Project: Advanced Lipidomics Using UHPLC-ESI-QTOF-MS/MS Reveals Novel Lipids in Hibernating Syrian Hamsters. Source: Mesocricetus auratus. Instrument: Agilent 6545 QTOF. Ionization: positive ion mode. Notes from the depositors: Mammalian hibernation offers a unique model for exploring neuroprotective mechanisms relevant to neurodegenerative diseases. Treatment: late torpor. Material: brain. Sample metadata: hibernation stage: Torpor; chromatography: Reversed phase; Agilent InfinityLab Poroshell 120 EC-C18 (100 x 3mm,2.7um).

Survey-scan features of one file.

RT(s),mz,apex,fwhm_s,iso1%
149,446.359,3.1e3,5,-
149,650.367,3.0e3,6,30
149,876.523,1.1e3,6,-
149,417.334,9.4e2,16,-
149,730.426,8.7e2,13,-
149,716.410,8.7e2,13,-
149,141.113,8.4e2,50,-
149,726.406,7.6e2,7,-
149,892.482,7.3e2,36,-
150,650.401,3.2e3,7,36
150,476.274,2.7e3,5,-
150,412.324,1.0e3,12,-
150,876.486,9.6e2,38,-
150,367.270,7.7e2,37,-
151,300.289,5.2e3,6,20
151,298.274,2.5e3,6,-
151,396.310,2.5e3,7,-
151,282.279,2.3e3,6,-
151,591.403,2.1e3,5,-
151,433.330,2.0e3,7,36
151,568.360,2.0e3,5,-
151,668.412,1.6e3,10,-
151,399.357,1.4e3,6,-
151,682.425,1.4e3,8,-
151,378.313,1.3e3,10,-
151,624.422,1.3e3,5,-
151,313.274,1.2e3,8,-
151,708.445,9.9e2,31,-
151,738.384,8.6e2,12,-
151,667.437,8.5e2,7,-
152,694.464,5.4e3,6,38
152,670.439,2.0e3,7,42
152,342.337,1.8e3,6,-
152,662.402,1.7e3,21,35
152,602.342,1.3e3,10,-
152,477.355,1.1e3,23,-
152,295.264,1.1e3,20,-
152,706.427,9.5e2,29,-
152,382.331,8.2e2,7,-
153,638.366,4.0e3,10,-
153,656.376,3.9e3,5,37
153,598.371,3.6e3,4,-
153,479.371,3.3e3,5,-
153,411.321,2.2e3,21,-
153,634.371,1.9e3,8,31
153,519.411,1.8e3,5,29
153,509.336,1.8e3,5,-
153,421.318,1.6e3,6,-
153,317.247,1.5e3,6,-
153,584.357,1.4e3,4,-
153,678.360,1.3e3,5,-
153,425.368,1.3e3,15,-
153,469.378,1.1e3,7,-
153,639.412,9.8e2,11,-
153,143.125,9.3e2,52,-
154,412.389,4.6e3,5,29
154,652.382,4.4e3,8,37
154,670.392,4.3e3,5,35
154,700.417,3.4e3,5,44
154,648.385,2.5e3,8,40
154,616.358,1.6e3,7,38
154,447.344,1.2e3,6,-
154,722.458,9.8e2,14,-
154,424.339,8.0e2,13,-
155,652.428,6.0e3,6,38
155,684.454,4.3e3,7,38
155,428.383,3.3e3,13,39
155,682.358,2.4e3,10,41
155,676.417,1.9e3,19,41
155,720.478,1.5e3,8,-
155,692.375,1.4e3,6,-
155,654.363,1.3e3,10,-
155,694.392,1.2e3,15,56
155,674.364,1.0e3,13,-
155,640.418,9.3e2,7,-
155,710.431,8.1e2,6,-
156,534.296,4.9e3,4,-
156,520.303,4.6e3,5,22
156,600.324,4.4e3,6,32
156,758.461,1.8e3,5,50
156,299.270,1.8e3,7,-
156,720.444,1.8e3,8,48
156,478.329,1.5e3,5,-
156,560.308,1.4e3,5,-
156,964.503,1.2e3,29,-
156,638.281,1.1e3,4,-
156,612.349,9.5e2,5,-
156,521.340,8.8e2,9,-
156,592.324,8.5e2,5,-
156,706.354,8.2e2,4,-
156,710.389,8.1e2,11,-
157,682.439,4.6e3,5,-
157,356.316,3.8e3,4,-
157,646.369,3.0e3,6,43
157,576.329,2.4e3,7,-
157,357.319,1.9e3,5,-
157,648.350,1.8e3,8,-
157,590.344,1.6e3,6,-
157,702.431,1.6e3,9,-
157,478.292,1.1e3,5,-
157,946.493,1.1e3,30,64
157,760.471,9.9e2,12,-
157,860.487,8.9e2,28,-
157,463.340,7.4e2,8,-
158,716.447,3.4e3,6,40
158,533.431,1.3e3,4,-
158,443.347,1.3e3,42,-
158,425.338,1.1e3,9,-
158,724.403,9.7e2,11,-
158,534.428,9.5e2,4,-
158,504.309,8.9e2,5,-
158,691.436,8.1e2,17,-
159,552.329,5.1e3,6,31
159,680.450,2.3e3,8,43
159,467.299,1.4e3,5,-
159,503.371,1.3e3,6,-
159,666.399,1.1e3,4,-
159,427.307,1.1e3,4,-
159,574.312,1.1e3,4,-
159,462.343,1.0e3,7,-
159,858.475,7.7e2,36,-
160,592.371,2.2e3,6,-
160,534.317,2.2e3,5,-
160,325.234,1.8e3,5,-
160,543.411,1.8e3,11,43
160,297.253,1.7e3,4,-
160,473.375,1.5e3,11,-
160,640.348,1.4e3,6,-
160,316.321,1.2e3,8,-
160,658.371,1.2e3,4,-
160,664.380,1.1e3,13,-
160,712.486,7.7e2,8,-
160,912.490,7.5e2,33,-
161,410.374,5.8e3,5,28
161,524.273,5.7e3,5,26
161,339.289,4.4e3,5,-
161,443.305,3.6e3,71,-
161,302.305,3.4e3,7,28
161,352.321,2.3e3,6,-
161,538.361,2.2e3,5,-
161,606.274,1.6e3,5,-
161,930.498,1.1e3,43,56
161,469.387,9.5e2,8,-
161,152.107,7.7e2,8,-
162,409.321,4.5e3,39,-
162,678.435,3.8e3,12,34
162,498.256,3.7e3,5,-
162,664.420,3.2e3,11,-
162,494.323,2.1e3,8,40
162,368.353,2.0e3,7,-
162,748.404,1.7e3,8,47
162,403.320,1.7e3,5,-
162,710.469,1.5e3,5,-
162,436.281,1.2e3,4,-
162,948.507,1.2e3,32,-
162,479.384,1.1e3,5,-
162,512.348,1.0e3,4,-
162,580.260,8.9e2,4,-
162,722.390,8.4e2,6,-
163,472.374,3.1e3,8,-
163,678.398,2.2e3,12,35
163,734.458,1.4e3,10,-
163,666.362,1.2e3,13,-
163,716.413,9.9e2,15,-
163,428.374,9.7e2,8,-
163,383.330,7.9e2,18,-
163,319.284,7.6e2,9,-
163,726.430,7.6e2,5,-
164,672.387,1.2e3,7,-
164,814.474,1.1e3,6,-
164,652.344,9.1e2,8,-
165,392.283,6.2e3,4,27
165,530.324,3.0e3,4,-
165,604.370,2.3e3,8,-
165,680.412,1.1e3,11,-
165,800.456,1.0e3,6,-
165,550.349,1.0e3,5,-
166,311.258,4.9e3,11,22
166,626.337,2.3e3,6,-
166,564.331,2.0e3,7,-
166,634.407,1.6e3,17,-
166,413.305,1.0e3,15,-
167,604.322,6.1e3,5,29
167,369.311,4.0e3,8,25
167,699.372,2.9e3,6,51
167,406.342,2.6e3,5,-
167,348.289,1.8e3,4,-
167,560.314,1.8e3,4,-
167,616.360,1.8e3,8,38
167,449.373,1.4e3,4,-
167,742.462,1.3e3,8,-
167,279.232,1.2e3,15,-
167,467.325,1.2e3,4,-
167,412.308,1.0e3,18,-
167,602.343,8.4e2,14,-
167,722.468,8.4e2,11,-
167,726.501,7.8e2,5,-
168,578.345,3.3e3,7,35
168,483.379,2.9e3,23,-
168,640.320,2.7e3,5,-
168,626.303,2.6e3,5,-
168,439.343,2.1e3,6,34
168,405.333,2.0e3,4,-
168,529.385,1.8e3,6,48
168,648.285,1.7e3,4,-
168,488.358,1.5e3,7,-
168,740.449,1.5e3,4,-
168,662.302,1.4e3,4,-
168,493.315,1.3e3,5,-
168,489.366,1.2e3,8,-
168,665.423,1.2e3,26,-
168,721.355,1.1e3,6,-
168,379.282,1.1e3,6,-
168,695.474,7.5e2,8,-
169,666.434,4.8e3,5,45
169,618.385,1.7e3,10,-
169,365.281,8.5e2,5,-
169,896.546,8.3e2,28,-
169,419.275,7.9e2,140,-
169,680.377,7.8e2,21,-
169,507.381,7.3e2,20,-
170,632.317,4.0e3,6,38
170,638.437,3.8e3,5,39
170,648.350,2.9e3,6,36
170,704.455,2.7e3,8,44
170,499.409,2.3e3,5,-
170,325.285,2.2e3,9,-
170,592.324,2.1e3,6,-
170,383.336,1.6e3,11,-
170,668.384,1.5e3,7,-
170,724.486,1.2e3,6,-
170,410.324,1.2e3,31,-
170,686.326,1.1e3,4,-
170,688.418,9.9e2,13,-
170,662.365,8.7e2,17,-
170,772.429,7.4e2,6,-
171,508.304,2.8e3,5,24
171,692.448,2.1e3,13,47
171,623.316,2.1e3,5,-
171,624.350,2.0e3,8,43
171,730.393,1.8e3,8,64
171,323.269,1.6e3,10,-
171,718.469,9.3e2,4,-
171,758.412,8.1e2,5,-
171,601.333,8.0e2,5,-
171,692.376,7.6e2,6,-
172,524.272,4.1e3,6,-
172,566.345,2.2e3,6,-
172,622.371,2.1e3,18,51
172,424.339,1.2e3,17,-
172,462.292,1.2e3,23,-
172,515.347,8.3e2,26,-
172,865.561,7.9e2,18,-
172,836.518,7.7e2,12,-
173,690.432,1.4e3,22,-
173,329.160,9.6e2,30,-
173,922.558,7.4e2,19,-
173,124.024,7.4e2,96,-
174,548.296,6.0e3,5,31
174,654.434,3.5e3,6,-
174,562.359,2.9e3,6,38
174,570.277,2.8e3,6,-
174,504.308,2.1e3,5,-
174,592.260,1.7e3,5,-
174,788.435,1.2e3,13,-
174,740.518,8.7e2,4,-
174,238.093,8.3e2,143,-
174,860.488,7.8e2,6,-
174,903.537,7.8e2,31,-
174,790.450,7.4e2,8,-
175,530.324,2.7e3,5,36
175,522.320,2.2e3,6,-
175,299.269,1.8e3,6,-
175,493.341,1.3e3,4,-
175,608.356,1.2e3,9,-
175,592.362,1.1e3,15,-
175,353.276,9.9e2,6,-
175,732.409,9.1e2,10,-
175,682.428,8.3e2,10,-
176,604.361,5.6e3,5,38
176,680.448,3.8e3,5,45
176,484.380,2.0e3,25,-
176,454.348,1.9e3,131,-
176,560.334,1.5e3,11,-
176,688.382,1.4e3,7,-
176,256.264,1.3e3,5,-
176,692.412,1.0e3,23,-
176,826.520,9.1e2,15,-
176,427.388,8.0e2,6,-
176,702.432,7.8e2,9,-
176,435.377,7.4e2,8,-
177,282.279,2.4e3,6,-
177,876.521,1.2e3,53,-
177,485.391,1.0e3,22,-
177,574.350,8.6e2,5,-
177,666.405,7.9e2,15,-
178,624.387,3.9e3,5,35
178,536.335,1.8e3,8,38
178,894.532,1.0e3,32,-
178,646.369,1.0e3,6,-
178,736.441,9.9e2,15,-
178,642.376,8.1e2,6,-
178,327.381,7.8e2,69,-
179,415.320,3.0e3,8,38
179,672.422,2.6e3,6,36
179,431.349,2.1e3,7,-
179,471.289,1.8e3,7,-
179,652.445,1.6e3,20,-
179,518.324,1.4e3,7,-
179,578.381,1.3e3,4,-
179,576.375,1.0e3,4,-
179,550.350,9.2e2,15,-
179,724.442,8.5e2,6,-
179,391.306,7.5e2,4,-
180,403.306,4.3e3,5,-
180,718.472,1.8e3,6,-
180,682.406,1.6e3,6,-
180,473.289,1.3e3,4,-
180,548.370,1.1e3,8,-
181,417.336,5.4e3,5,29
181,475.389,5.3e3,5,34
181,369.311,1.6e3,10,-
181,324.290,1.3e3,6,-
181,552.329,9.0e2,7,-
182,660.348,1.4e3,7,-
182,482.361,1.2e3,4,-
182,513.390,8.6e2,13,-
182,944.546,8.5e2,34,-
182,285.335,7.6e2,14,-
182,760.473,7.5e2,9,-
182,637.391,7.5e2,5,-
183,694.464,6.1e3,6,42
183,638.366,4.6e3,5,28
183,506.324,1.8e3,8,-
183,431.313,1.3e3,5,-
183,392.313,1.3e3,4,-
183,706.464,1.3e3,13,-
183,548.335,1.2e3,7,-
183,836.493,9.6e2,9,-
183,456.286,9.5e2,267,-
183,716.446,9.1e2,18,-
183,936.502,8.5e2,21,-
183,772.439,7.9e2,5,-
184,428.384,6.0e3,4,31
184,477.355,3.8e3,5,29
184,460.280,2.7e3,4,-
184,419.302,2.7e3,5,-
184,708.487,1.8e3,10,49
184,588.376,1.6e3,7,-
184,902.534,1.4e3,58,-
184,441.283,1.4e3,5,-
184,513.419,1.3e3,46,-
184,852.519,9.3e2,28,-
184,810.521,8.5e2,10,-
184,501.384,8.4e2,76,-
184,874.505,7.7e2,26,-
184,709.445,7.4e2,4,-
185,566.345,5.3e3,6,32
185,461.286,3.2e3,94,-
185,552.365,3.0e3,5,-
185,676.454,2.5e3,16,-
185,698.364,2.1e3,7,55
185,403.319,1.7e3,4,-
185,602.343,1.7e3,5,-
185,408.311,1.4e3,16,-
185,588.328,1.4e3,4,-
185,914.506,1.3e3,54,-
185,630.376,1.1e3,5,-
185,720.344,1.0e3,4,-
185,600.366,9.6e2,8,-
185,425.332,9.6e2,8,-
185,804.534,8.7e2,32,-
185,208.133,8.3e2,20,-
185,361.222,8.2e2,45,-
185,818.505,7.4e2,9,-
186,580.360,6.1e3,5,30
186,618.376,4.2e3,4,42
186,664.453,2.8e3,25,-
186,680.414,2.4e3,6,44
186,403.233,2.2e3,127,-
186,325.286,1.5e3,10,-
186,808.512,1.3e3,8,60
186,916.517,1.2e3,59,43
186,962.558,1.1e3,24,49
186,946.564,1.0e3,51,53
186,379.291,9.9e2,8,-
186,415.362,9.9e2,6,-
186,425.303,9.8e2,5,-
186,400.340,9.4e2,46,-
186,928.550,9.4e2,77,-
186,578.382,8.6e2,11,-
186,738.455,8.3e2,15,-
186,804.498,8.2e2,12,-
186,734.424,7.5e2,34,-
187,694.429,4.6e3,5,32
187,562.351,2.5e3,7,28
187,544.339,1.5e3,5,-
187,602.389,1.5e3,7,57
187,672.523,1.2e3,138,-
187,682.422,1.1e3,4,-
